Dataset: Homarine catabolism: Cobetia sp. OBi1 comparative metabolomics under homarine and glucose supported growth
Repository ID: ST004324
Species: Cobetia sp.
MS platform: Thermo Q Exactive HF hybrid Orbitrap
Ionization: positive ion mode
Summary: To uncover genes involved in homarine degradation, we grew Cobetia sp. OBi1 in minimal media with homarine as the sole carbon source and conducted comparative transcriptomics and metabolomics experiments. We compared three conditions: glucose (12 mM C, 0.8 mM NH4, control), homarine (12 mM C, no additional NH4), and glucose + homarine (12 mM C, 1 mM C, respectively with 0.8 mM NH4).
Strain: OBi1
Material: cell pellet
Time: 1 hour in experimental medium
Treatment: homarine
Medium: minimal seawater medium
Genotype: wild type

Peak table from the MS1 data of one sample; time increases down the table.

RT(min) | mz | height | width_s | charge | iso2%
16.43 | 112.087 | 5.6e4 | 8 | - | -
16.43 | 119.061 | 3.3e4 | 6 | - | -
16.43 | 99.067 | 1.7e4 | 9 | - | -
16.43 | 220.916 | 1.5e4 | 7 | - | -
16.43 | 156.077 | 1.4e4 | 7 | - | -
16.43 | 165.133 | 1.3e4 | 12 | - | -
16.43 | 130.098 | 1.1e4 | 6 | - | -
16.43 | 151.097 | 9.8e3 | 72 | - | -
16.43 | 93.074 | 9.6e3 | 33 | - | -
16.43 | 102.075 | 7.8e3 | 15 | - | -
16.45 | 124.100 | 8.9e4 | 6 | - | -
16.45 | 291.069 | 7.4e4 | 7 | - | -
16.45 | 98.061 | 7.2e4 | 4 | - | -
16.45 | 136.062 | 6.8e4 | 4 | - | -
16.45 | 130.050 | 6.0e4 | 4 | - | -
16.45 | 139.052 | 5.9e4 | 3 | - | -
16.45 | 148.106 | 5.0e4 | 8 | - | -
16.45 | 80.948 | 4.3e4 | 8 | - | -
16.45 | 84.045 | 3.9e4 | 4 | - | -
16.45 | 262.888 | 2.9e4 | 7 | - | -
16.45 | 136.087 | 1.9e4 | 8 | - | -
16.45 | 145.097 | 1.6e4 | 8 | - | -
16.45 | 166.015 | 1.3e4 | 8 | - | -
16.45 | 126.103 | 1.3e4 | 11 | - | -
16.45 | 149.082 | 1.2e4 | 9 | - | -
16.45 | 260.002 | 1.2e4 | 27 | - | -
16.45 | 97.085 | 1.1e4 | 8 | - | -
16.45 | 398.994 | 9.7e3 | 7 | - | -
16.45 | 137.071 | 9.6e3 | 36 | - | -
16.48 | 535.189 | 1.5e4 | 14 | - | -
16.48 | 107.046 | 7.9e3 | 69 | - | -
16.50 | 158.916 | 1.1e4 | 6 | - | -
16.50 | 416.862 | 1.1e4 | 181 | - | -
16.50 | 557.172 | 9.1e3 | 4 | - | -
16.50 | 94.053 | 8.6e3 | 36 | - | -
16.52 | 184.889 | 8.5e3 | 14 | - | -
16.54 | 351.938 | 9.1e3 | 38 | - | -
16.57 | 402.885 | 9.8e3 | 7 | - | -
16.57 | 338.885 | 9.5e3 | 36 | - | -
16.59 | 322.910 | 2.0e4 | 180 | - | -
